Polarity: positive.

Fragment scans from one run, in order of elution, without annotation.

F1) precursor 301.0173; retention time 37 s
102.0925,"68"
110.1035,"45"
115.0835,"56"
123.0387,"45"
123.1256,"58"
129.9417,"53"
131.0670,"58"
135.0778,"45"
146.0713,"45"
147.0443,"56"
151.0230,"49"
151.0879,"53"
168.0491,"79"
169.0583,"45"
183.1334,"45"
184.0652,"73"
185.0818,"221"
186.0901,"484"
187.0900,"144"
193.0509,"53"
193.1479,"49"
202.1051,"45"
204.0313,"176"
211.0608,"49"
213.0712,"54"
219.0473,"86"
221.0583,"1000"
222.0657,"130"
222.1244,"62"
223.0569,"133"
249.0648,"45"
255.2346,"62"
269.1045,"56"
289.1051,"68"
299.1642,"58"
301.0190,"56"

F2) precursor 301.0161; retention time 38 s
88.0377,"43"
96.0400,"39"
107.0581,"53"
115.0526,"36"
116.0365,"34"
124.0402,"50"
142.0409,"34"
143.0724,"35"
152.0409,"30"
153.0945,"35"
155.1131,"35"
167.0370,"32"
170.0710,"43"
177.0561,"40"
185.0803,"257"
186.0889,"172"
187.0871,"63"
198.0640,"35"
204.0361,"89"
205.0819,"34"
215.0563,"31"
218.0409,"31"
221.0585,"1000"
222.0593,"102"
223.0571,"324"
237.0878,"41"
239.0940,"35"
250.0596,"39"
281.1221,"58"
283.0923,"34"
283.1554,"35"
284.1581,"56"
290.0607,"35"
291.0403,"35"
299.1492,"45"
301.0163,"183"

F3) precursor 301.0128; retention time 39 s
85.1008,"43"
124.0428,"50"
131.0474,"43"
142.0500,"66"
153.0154,"59"
155.0300,"57"
156.0581,"49"
164.1076,"43"
166.1248,"52"
170.0655,"101"
177.1160,"66"
180.0323,"52"
185.0812,"240"
186.0914,"529"
187.0937,"106"
190.0955,"45"
195.0674,"54"
204.0322,"49"
205.0273,"57"
206.0879,"52"
207.0540,"47"
215.0163,"47"
221.0225,"66"
221.0585,"1000"
221.1305,"69"
222.0582,"224"
223.0579,"220"
224.0591,"75"
239.0525,"64"
263.0838,"49"
265.0807,"47"
267.1997,"49"
284.1387,"82"
299.0847,"95"
299.1711,"50"
301.0140,"158"

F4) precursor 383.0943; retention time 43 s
97.0568,"565"
99.0434,"435"
118.9939,"522"
134.0724,"435"
136.9304,"478"
153.0196,"543"
156.0754,"1000"
162.0778,"565"
167.1072,"457"
181.0597,"761"
205.1057,"631"
207.1175,"804"
210.0760,"457"
211.0570,"413"
212.0451,"457"
220.1161,"478"
224.0958,"979"
225.1453,"435"
234.1120,"543"
247.0399,"587"
252.0789,"631"
263.0583,"543"
266.0768,"783"
283.0999,"631"
284.1225,"435"
295.0729,"565"
297.0763,"457"
299.0851,"674"
300.0349,"652"
311.0990,"543"
320.0091,"500"
323.1629,"478"
346.1377,"696"
359.0810,"478"
366.0796,"457"
368.4299,"457"

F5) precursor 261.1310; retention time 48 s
85.0630,"54"
99.0452,"76"
109.0659,"61"
112.0853,"83"
120.0641,"80"
125.0594,"64"
128.0320,"64"
130.0812,"108"
132.0744,"96"
132.1001,"115"
139.0763,"57"
155.1037,"67"
171.0832,"76"
172.0836,"86"
177.0516,"54"
179.0805,"118"
181.0730,"70"
199.0559,"96"
203.9766,"73"
209.0615,"102"
209.1562,"83"
211.0497,"67"
214.1487,"96"
215.0643,"111"
217.0650,"51"
217.0968,"64"
225.1494,"67"
242.0197,"70"
244.1651,"67"
245.0857,"118"
261.1331,"1000"

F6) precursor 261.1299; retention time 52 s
84.0805,"96"
86.0305,"39"
86.0896,"46"
95.0482,"61"
114.0594,"72"
116.0651,"50"
127.0078,"55"
132.0827,"77"
139.0735,"74"
143.1041,"37"
146.0626,"61"
152.0844,"37"
163.0417,"50"
168.0963,"37"
173.0224,"55"
175.0393,"66"
180.0898,"247"
183.0626,"68"
189.1218,"42"
200.0654,"53"
201.0633,"42"
205.0713,"44"
207.1076,"42"
209.1094,"35"
214.1161,"44"
216.0536,"39"
220.0460,"53"
221.0798,"48"
225.0835,"37"
225.1483,"48"
227.1043,"48"
241.0255,"85"
242.1337,"57"
259.1357,"37"
261.1297,"1000"

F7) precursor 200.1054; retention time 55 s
85.0615,"55"
87.0426,"113"
95.0485,"151"
107.0484,"123"
118.0449,"72"
121.0287,"72"
121.0626,"140"
121.1052,"68"
123.0416,"113"
125.0216,"226"
127.0002,"92"
131.0207,"72"
135.0788,"62"
137.0227,"103"
140.0471,"466"
141.0505,"168"
154.0639,"103"
154.0905,"134"
155.0689,"668"
156.0754,"96"
163.0807,"96"
167.0318,"65"
167.0570,"79"
169.1178,"99"
173.0826,"281"
175.9774,"68"
179.0305,"161"
181.0464,"161"
181.0863,"72"
183.0578,"103"
183.0838,"140"
183.1073,"116"
184.0956,"65"
200.1051,"1000"

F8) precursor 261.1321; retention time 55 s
84.0457,"48"
86.0961,"36"
93.0668,"66"
95.0446,"63"
101.0620,"52"
118.9351,"45"
122.0613,"43"
126.0910,"97"
132.1003,"77"
142.0983,"50"
151.0770,"38"
181.0504,"48"
185.1230,"72"
189.1116,"41"
190.9599,"45"
191.1108,"61"
199.0623,"104"
200.0928,"54"
203.0770,"50"
215.0566,"70"
216.0604,"45"
223.0033,"41"
225.0948,"57"
228.1195,"43"
242.0278,"57"
242.1030,"38"
243.0485,"57"
244.1066,"75"
245.1246,"54"
261.1313,"1000"

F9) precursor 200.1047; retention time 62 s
83.0844,"31"
93.0534,"45"
93.0682,"25"
94.0637,"29"
99.0797,"31"
107.0425,"59"
111.0809,"41"
116.0470,"34"
120.0168,"30"
121.0264,"27"
121.0645,"29"
125.0160,"25"
135.0764,"35"
139.0171,"33"
139.0473,"48"
140.0488,"116"
141.0961,"28"
149.0719,"39"
150.0294,"27"
153.0424,"24"
155.0685,"120"
156.0620,"24"
158.0798,"38"
165.0927,"35"
167.0307,"23"
169.0058,"38"
173.0840,"36"
179.0195,"41"
179.0551,"27"
180.0881,"25"
181.0470,"33"
181.0850,"172"
182.1192,"31"
183.1040,"34"
188.0551,"25"
200.1054,"1000"

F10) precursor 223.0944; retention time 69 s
76.8907,"41"
95.0460,"35"
117.0236,"97"
124.0303,"45"
135.0025,"48"
148.0726,"58"
161.0125,"39"
163.0730,"50"
167.0977,"56"
168.1192,"52"
178.1286,"87"
179.1052,"69"
180.0392,"43"
183.0371,"74"
187.0456,"69"
187.0957,"41"
193.0459,"43"
204.1490,"37"
206.1125,"48"
207.0517,"43"
211.0453,"65"
223.0908,"1000"

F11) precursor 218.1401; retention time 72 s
97.0599,"39"
99.0429,"46"
125.0593,"84"
125.0944,"48"
128.9874,"41"
129.0522,"39"
136.9084,"39"
137.0882,"59"
141.0927,"123"
147.0769,"102"
165.0889,"82"
166.0510,"64"
167.1037,"134"
182.0884,"55"
183.0725,"43"
183.1008,"1000"
184.1027,"61"
185.1165,"123"
195.0438,"178"
195.9971,"55"
197.0611,"61"
201.1114,"342"
203.1119,"48"
218.1423,"50"

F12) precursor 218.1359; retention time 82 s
85.0279,"26"
86.0257,"27"
93.0723,"29"
99.0426,"80"
109.0710,"26"
114.0569,"24"
122.0212,"24"
123.0799,"28"
128.0727,"29"
135.1181,"32"
137.0938,"27"
140.0712,"23"
141.0878,"40"
144.0784,"163"
145.0772,"29"
147.0761,"27"
153.0738,"26"
155.1056,"82"
164.0421,"27"
165.0563,"32"
165.0941,"115"
166.0352,"28"
167.1174,"56"
181.0831,"46"
183.1013,"1000"
184.1019,"55"
185.1179,"59"
199.1087,"27"
200.0709,"26"
201.1128,"86"
207.0515,"32"
213.9868,"25"
215.8838,"22"

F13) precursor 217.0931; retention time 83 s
84.9581,"31"
93.0697,"34"
95.0481,"32"
95.0810,"60"
96.0882,"26"
97.0644,"26"
99.0435,"116"
105.0693,"32"
113.0573,"43"
113.0851,"22"
130.9815,"25"
132.0588,"40"
137.1001,"26"
141.0514,"30"
141.0902,"35"
144.0784,"95"
155.1046,"42"
163.0284,"26"
165.0891,"81"
168.1003,"23"
171.0267,"49"
181.0875,"121"
183.0143,"29"
183.0501,"42"
183.1005,"1000"
184.0987,"28"
185.0980,"22"
199.1462,"30"
201.1108,"125"
211.0371,"40"

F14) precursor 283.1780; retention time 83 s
101.0499,"424"
114.0889,"475"
127.0764,"457"
128.0818,"424"
133.0885,"373"
135.0458,"373"
137.0592,"322"
158.0804,"373"
159.0327,"627"
167.1068,"339"
173.0443,"356"
194.1397,"373"
202.0893,"441"
218.9919,"288"
225.0903,"1000"
248.0588,"509"
249.0619,"356"
255.0740,"373"
259.0115,"322"
261.0559,"390"
265.0625,"831"
265.1345,"543"
267.1418,"339"
281.0593,"441"

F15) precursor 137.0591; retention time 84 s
122.0421,"81"
137.0603,"1000"

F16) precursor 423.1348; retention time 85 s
119.0488,"30"
123.0415,"79"
139.0087,"34"
139.0402,"208"
140.0412,"24"
147.0429,"101"
149.0177,"24"
158.1115,"29"
160.9851,"30"
163.0379,"64"
165.0574,"128"
167.0699,"32"
169.0513,"24"
180.0720,"25"
184.0994,"56"
199.1028,"37"
202.0835,"30"
207.0624,"51"
207.1074,"32"
208.0714,"33"
221.0744,"26"
223.0940,"888"
224.0963,"141"
225.1104,"170"
231.0661,"30"
250.0712,"27"
265.1387,"34"
270.0605,"33"
291.0863,"1000"
292.0919,"173"
293.1183,"38"
305.0551,"42"
325.0902,"25"
329.0104,"31"
335.1023,"27"
352.0916,"25"

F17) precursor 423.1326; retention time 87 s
102.0568,"66"
123.0428,"432"
125.0127,"45"
137.0580,"41"
137.0809,"49"
137.1011,"61"
139.0397,"717"
140.0390,"92"
147.0425,"162"
151.0296,"70"
161.0560,"41"
161.0731,"59"
163.0424,"74"
165.0523,"154"
166.0598,"74"
173.0482,"39"
177.0035,"51"
177.0492,"47"
179.0666,"51"
207.0649,"84"
207.1416,"41"
208.0681,"43"
223.0948,"1000"
225.1126,"479"
227.1242,"47"
234.1097,"51"
274.9825,"45"
275.0815,"47"
285.0884,"53"
291.0860,"990"
292.0852,"205"
297.0819,"47"
303.1297,"55"
351.0922,"45"
367.0953,"59"
391.0977,"68"

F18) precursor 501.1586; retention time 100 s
137.0590,"1000"
138.0605,"63"
139.0377,"62"
145.0452,"42"
149.0532,"46"
150.9707,"60"
157.0616,"39"
169.0595,"37"
169.0971,"42"
179.0858,"39"
181.0613,"39"
183.0709,"48"
203.0543,"46"
218.0296,"53"
225.0807,"46"
241.0836,"49"
261.0388,"40"
265.0342,"39"
273.0666,"37"
285.1078,"69"
297.1182,"37"
303.1159,"55"
304.1248,"49"
310.0975,"62"
317.0861,"37"
318.0899,"51"
329.0709,"51"
331.1434,"35"
336.1242,"60"
341.1632,"39"
373.1133,"39"
405.0914,"55"
466.0858,"42"
498.1597,"39"
499.2205,"40"
501.1519,"523"

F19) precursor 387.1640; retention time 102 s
87.0441,"42"
124.9895,"38"
126.0887,"34"
144.0865,"36"
150.9784,"54"
151.0747,"45"
163.0401,"38"
167.0455,"42"
169.0471,"42"
175.0299,"33"
182.0725,"40"
182.0918,"36"
188.1427,"69"
203.0502,"51"
209.1141,"47"
212.1057,"51"
223.1143,"51"
226.0757,"29"
239.1251,"34"
253.0606,"62"
254.1392,"42"
263.1366,"47"
265.1167,"36"
276.0032,"51"
281.1205,"38"
291.0742,"45"
294.1383,"42"
325.1002,"42"
364.1121,"31"
368.1527,"38"
385.0861,"40"
385.1172,"71"
387.1620,"1000"

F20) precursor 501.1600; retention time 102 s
122.0284,"93"
129.0633,"49"
137.0583,"704"
138.0621,"83"
153.0689,"42"
163.0504,"53"
166.0617,"47"
182.9988,"44"
183.0624,"65"
183.1009,"42"
184.0824,"45"
185.0821,"105"
210.0871,"42"
215.0705,"42"
223.1017,"51"
235.0864,"49"
240.0633,"54"
241.0895,"45"
244.0485,"53"
267.1469,"44"
268.0711,"42"
269.1320,"74"
281.1541,"44"
283.1523,"65"
285.1694,"47"
300.0762,"54"
301.0859,"45"
303.1181,"125"
305.0841,"42"
309.0815,"49"
317.0873,"42"
325.0201,"42"
325.0994,"58"
440.2151,"45"
498.7220,"47"
501.1577,"1000"

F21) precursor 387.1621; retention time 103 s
124.9705,"55"
131.0530,"83"
134.0234,"71"
137.0604,"50"
153.1274,"57"
178.0833,"52"
183.0976,"64"
200.9979,"52"
210.9933,"57"
213.0921,"55"
225.0007,"59"
225.0774,"62"
225.1082,"50"
227.0741,"48"
227.1542,"64"
230.0300,"55"
236.1427,"50"
237.1417,"59"
255.1587,"45"
263.1170,"59"
279.1544,"62"
281.0943,"81"
284.0258,"50"
298.1389,"50"
307.0994,"45"
323.1601,"55"
340.0819,"83"
347.0925,"50"
360.0883,"57"
367.2320,"71"
369.1500,"45"
372.2306,"50"
383.1154,"48"
385.0789,"55"
385.1429,"88"
387.1644,"1000"

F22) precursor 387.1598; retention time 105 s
84.0226,"36"
115.0964,"30"
122.0324,"35"
149.0901,"35"
152.1101,"36"
173.0819,"35"
174.1491,"30"
186.0856,"35"
187.0923,"26"
209.0772,"51"
209.1136,"35"
220.1044,"36"
225.1094,"30"
238.0638,"55"
241.1431,"35"
253.0108,"27"
255.1563,"29"
292.0697,"36"
306.1693,"30"
324.1157,"40"
333.1329,"27"
340.1168,"56"
343.0732,"27"
349.0481,"33"
359.1206,"52"
366.8980,"27"
367.2012,"27"
368.1096,"29"
368.2232,"36"
369.2076,"33"
375.8017,"40"
385.0963,"33"
385.1536,"27"
385.1857,"48"
385.2200,"49"
387.1622,"1000"

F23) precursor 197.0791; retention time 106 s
86.9881,"72"
91.0521,"80"
93.0681,"53"
95.0491,"86"
97.0645,"51"
110.0669,"59"
119.0376,"86"
125.0575,"206"
126.0623,"78"
140.0368,"59"
149.0548,"112"
151.0399,"882"
152.0373,"51"
156.0451,"61"
164.0591,"67"
167.9727,"61"
172.0600,"51"
176.0705,"61"
179.0702,"350"
181.0846,"131"
181.1117,"53"
195.0422,"64"
197.0793,"1000"

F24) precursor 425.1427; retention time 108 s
135.0802,"64"
137.0598,"77"
147.0463,"111"
167.0591,"61"
195.0935,"94"
196.9379,"81"
198.0832,"104"
205.0878,"118"
209.0828,"199"
211.0926,"61"
212.0909,"115"
216.1164,"67"
223.0965,"104"
225.0748,"94"
225.1058,"71"
227.0939,"91"
227.1699,"121"
239.1280,"118"
241.1014,"178"
241.1393,"175"
242.1189,"74"
243.1531,"108"
253.0903,"84"
255.0420,"84"
256.0973,"81"
259.0386,"67"
273.0765,"81"
277.0492,"67"
281.0626,"84"
295.0557,"71"
296.0348,"67"
317.0535,"64"
381.0912,"64"
394.1804,"91"
409.2064,"64"
425.1434,"1000"

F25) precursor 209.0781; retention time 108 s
95.0841,"145"
97.0642,"69"
105.0739,"63"
111.0330,"53"
113.0578,"56"
121.0653,"89"
121.1025,"53"
123.0807,"76"
125.1004,"89"
136.1108,"79"
159.0203,"76"
176.0583,"139"
177.0516,"73"
178.0679,"99"
181.0389,"76"
191.0827,"99"
191.1075,"56"
191.1463,"56"
193.1268,"76"
196.0779,"89"
209.0757,"1000"

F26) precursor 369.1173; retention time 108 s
122.0584,"41"
123.0548,"34"
123.0757,"38"
123.1187,"34"
127.0419,"41"
137.0579,"195"
145.0493,"35"
145.0853,"63"
147.0453,"43"
164.0802,"34"
167.0683,"105"
179.0708,"37"
185.0796,"63"
187.1302,"78"
207.0157,"56"
207.0581,"41"
209.0950,"49"
211.0796,"37"
235.9862,"35"
237.0590,"35"
245.0360,"34"
253.0752,"43"
255.1455,"37"
274.9272,"40"
285.1145,"52"
288.1005,"47"
295.0927,"41"
303.0810,"53"
320.9876,"34"
333.1284,"60"
335.1340,"46"
346.0289,"40"
353.1123,"87"
358.1819,"50"
367.1299,"69"
369.1173,"1000"

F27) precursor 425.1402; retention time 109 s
107.0362,"82"
113.0732,"149"
119.0848,"73"
128.0665,"79"
138.0535,"67"
147.0420,"162"
153.0201,"67"
155.0742,"101"
166.0878,"67"
167.0729,"98"
173.1093,"64"
176.0191,"67"
178.1153,"67"
181.0656,"73"
184.0723,"67"
185.0584,"73"
189.1136,"67"
209.0717,"281"
209.1551,"76"
217.0376,"64"
226.1075,"119"
227.1192,"98"
227.1575,"76"
241.1390,"259"
248.1091,"70"
265.0859,"73"
265.1555,"76"
281.1073,"76"
292.1249,"73"
305.1020,"98"
372.1057,"64"
395.2205,"73"
406.2119,"82"
411.2344,"110"
423.1769,"91"
425.1408,"1000"

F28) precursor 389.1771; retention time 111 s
105.0707,"41"
123.0481,"30"
133.0670,"61"
140.0725,"33"
146.0617,"28"
153.0484,"33"
164.0822,"46"
167.0567,"44"
169.0792,"36"
169.1052,"41"
175.0460,"39"
178.0634,"28"
181.0570,"36"
183.0993,"29"
185.0770,"37"
187.0905,"33"
191.1407,"29"
193.0988,"37"
200.0956,"33"
201.0553,"29"
204.1258,"33"
209.0711,"36"
219.1475,"35"
272.1873,"33"
283.1368,"32"
286.1467,"32"
323.1268,"35"
327.1528,"30"
338.1929,"47"
343.0801,"29"
350.0981,"50"
369.1107,"30"
379.0985,"32"
387.1621,"224"
387.2039,"29"
389.1782,"1000"

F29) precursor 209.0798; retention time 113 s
103.0493,"56"
121.0665,"72"
129.0958,"101"
135.0848,"77"
135.1188,"80"
148.0618,"64"
149.1061,"53"
151.0566,"58"
151.1090,"103"
153.0898,"61"
161.0557,"64"
163.0447,"69"
163.1364,"50"
165.0524,"69"
166.0289,"50"
166.0585,"53"
167.0746,"50"
167.1091,"48"
169.1236,"111"
174.1117,"101"
179.0337,"90"
181.0870,"69"
194.0208,"50"
194.0545,"127"
195.0196,"96"
195.0586,"66"
197.0740,"48"
204.0658,"106"
209.0766,"1000"

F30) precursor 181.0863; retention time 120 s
85.0241,"82"
106.0769,"50"
109.1011,"52"
111.0820,"55"
121.0275,"1000"
123.0703,"47"
125.0638,"52"
135.1155,"47"
137.0575,"109"
138.9543,"65"
139.0910,"42"
163.0771,"313"
166.0399,"70"
166.0630,"80"
181.0836,"560"

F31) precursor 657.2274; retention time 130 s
133.0967,"20"
156.0109,"474"
158.0112,"39"
167.0710,"20"
193.0970,"21"
207.1378,"79"
267.1163,"34"
269.1375,"28"
271.0333,"1000"
272.0341,"157"
273.0271,"138"
385.2000,"34"
409.1844,"78"
410.1866,"40"
617.1042,"22"

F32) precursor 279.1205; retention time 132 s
93.0676,"33"
107.0831,"35"
127.0386,"50"
128.0598,"30"
131.0877,"32"
136.0604,"40"
138.0921,"76"
139.0509,"29"
142.0676,"40"
147.1169,"29"
158.0616,"47"
163.1138,"32"
167.1093,"68"
169.0924,"56"
170.0556,"27"
173.0985,"33"
178.0796,"29"
183.1263,"27"
192.1017,"46"
194.0640,"35"
200.1084,"43"
204.1167,"35"
206.1327,"61"
208.1184,"33"
219.0486,"38"
225.1383,"30"
228.0432,"30"
237.1156,"43"
243.0799,"49"
243.1632,"97"
245.1211,"40"
260.1297,"30"
263.2403,"33"
267.0777,"59"
277.0759,"38"
279.1230,"1000"

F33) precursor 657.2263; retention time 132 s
83.0534,"30"
108.0458,"55"
123.0705,"27"
128.0598,"34"
136.0719,"32"
156.0089,"388"
157.0172,"40"
160.0712,"29"
178.1332,"26"
201.2077,"44"
202.1123,"26"
207.1322,"55"
211.1737,"29"
265.1433,"28"
269.1431,"33"
271.0310,"1000"
272.0346,"192"
273.0288,"161"
275.1619,"27"
281.1433,"33"
283.1636,"33"
325.1596,"38"
327.0691,"31"
355.1257,"27"
399.1949,"29"
409.1754,"91"
423.2656,"39"
425.1451,"29"
451.2015,"27"
463.2266,"29"
519.6973,"28"
565.2422,"31"
565.7017,"29"
566.5948,"34"
651.3827,"26"
655.3670,"32"

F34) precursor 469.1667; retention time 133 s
112.0837,"128"
123.1063,"137"
133.0400,"128"
141.0458,"137"
149.0604,"221"
155.0696,"199"
163.0765,"279"
167.0701,"496"
177.0515,"190"
179.0643,"186"
181.0503,"350"
182.0550,"155"
192.0739,"155"
209.0765,"248"
213.1124,"181"
235.0935,"243"
253.1320,"164"
281.1338,"181"
283.1417,"363"
285.1203,"146"
287.1520,"358"
288.1411,"150"
311.1410,"137"
336.0457,"133"
336.1646,"128"
360.2150,"142"
367.1719,"133"
374.1158,"155"
396.1347,"128"
421.1509,"133"
449.1543,"173"
450.2110,"128"
451.2728,"128"
458.7434,"137"
467.1489,"292"
469.1688,"1000"

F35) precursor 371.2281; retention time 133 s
89.0603,"817"
97.0251,"75"
123.0555,"75"
123.0709,"70"
126.0898,"75"
133.0866,"1000"
152.0436,"75"
161.0937,"113"
168.0648,"136"
177.1105,"725"
185.0816,"70"
189.0688,"75"
189.1220,"81"
193.0883,"122"
194.0591,"78"
198.1336,"72"
207.1444,"113"
209.0820,"93"
211.1001,"96"
215.1053,"87"
221.1425,"75"
227.0787,"75"
265.1574,"70"
267.1100,"72"
283.1763,"104"
285.1294,"70"
316.2092,"130"
327.1655,"93"
327.2005,"70"
328.9524,"81"
354.1985,"128"
358.0239,"81"
363.1571,"104"
369.1786,"290"
369.2227,"194"
371.2314,"913"

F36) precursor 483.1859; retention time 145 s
137.0596,"271"
138.0609,"23"
147.0409,"18"
149.0586,"42"
153.0740,"22"
167.0672,"30"
168.0562,"19"
219.0103,"17"
221.0605,"24"
224.0792,"17"
225.0907,"19"
239.0610,"24"
243.1496,"17"
251.0720,"21"
253.0924,"22"
265.0856,"85"
266.0907,"20"
267.1573,"28"
271.0943,"49"
275.0769,"19"
279.1204,"20"
282.0891,"29"
283.1535,"19"
285.1108,"63"
297.1107,"68"
298.1181,"24"
309.1183,"25"
315.1225,"155"
316.1242,"34"
384.1723,"17"
421.1659,"28"
451.1750,"24"
480.6770,"24"
481.1855,"28"
481.2551,"22"
483.1816,"1000"

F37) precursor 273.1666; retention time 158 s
90.0580,"48"
99.0440,"39"
127.1097,"41"
135.0785,"39"
151.0323,"38"
152.9877,"41"
157.0832,"54"
170.0589,"45"
175.0739,"39"
175.1088,"39"
177.0871,"48"
183.0792,"48"
185.0291,"57"
198.0692,"36"
200.0549,"57"
206.9974,"57"
216.1315,"45"
218.0430,"43"
221.0347,"36"
227.0547,"39"
228.0456,"43"
228.1113,"47"
232.1189,"43"
239.1275,"41"
239.1705,"47"
244.0757,"41"
249.0480,"73"
254.1398,"48"
255.1072,"38"
255.1641,"47"
256.1135,"36"
256.1637,"36"
257.0794,"77"
271.1037,"38"
271.1329,"91"
273.1685,"1000"

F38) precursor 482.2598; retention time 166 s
87.0478,"28"
115.0407,"145"
125.0976,"36"
133.0482,"226"
135.1159,"86"
137.0583,"92"
145.0504,"47"
147.0444,"34"
153.1264,"1000"
154.1297,"82"
155.1097,"36"
155.1337,"64"
163.0426,"62"
167.0696,"31"
169.0557,"35"
171.1385,"42"
181.0468,"85"
195.0782,"57"
219.0946,"36"
245.0637,"31"
252.0942,"67"
257.1095,"36"
259.0847,"38"
260.0999,"30"
267.1548,"110"
268.1598,"77"
277.0888,"56"
285.1633,"47"
295.1003,"238"
327.0378,"32"
333.1936,"30"
352.1817,"35"
374.1825,"51"
465.2357,"39"
480.2353,"46"
482.2620,"41"

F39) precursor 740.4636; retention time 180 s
89.0643,"405"
133.0852,"850"
134.0893,"405"
137.0609,"225"
161.0877,"154"
167.0759,"176"
174.1186,"145"
177.0250,"137"
177.1094,"229"
191.1030,"132"
226.1128,"172"
229.0843,"128"
309.1815,"141"
313.1859,"141"
331.1212,"154"
335.1817,"141"
337.2043,"150"
339.2276,"172"
344.1262,"189"
351.1270,"141"
365.1412,"141"
365.1982,"163"
368.2161,"132"
383.2081,"141"
393.0375,"132"
395.2050,"247"
397.1869,"247"
409.2314,"278"
423.2343,"137"
424.1982,"132"
473.1790,"141"
499.6669,"137"
501.2086,"154"
723.4414,"304"
724.4620,"154"
740.4713,"1000"

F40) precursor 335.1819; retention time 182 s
85.0991,"47"
97.0641,"49"
109.0997,"106"
116.0612,"37"
118.0654,"34"
125.0235,"34"
133.1052,"47"
145.0791,"50"
149.0941,"40"
173.0570,"34"
174.0796,"42"
178.0774,"44"
182.1049,"39"
183.1009,"113"
199.1048,"34"
203.1286,"42"
209.1114,"35"
212.0885,"42"
214.0788,"49"
243.1585,"49"
252.1623,"45"
253.1638,"37"
256.0909,"47"
269.0401,"50"
271.0958,"35"
281.1300,"34"
281.2137,"64"
283.1380,"34"
289.0677,"40"
289.1072,"42"
293.0498,"40"
302.2075,"50"
317.1883,"47"
327.1994,"42"
333.1712,"111"
335.1798,"1000"
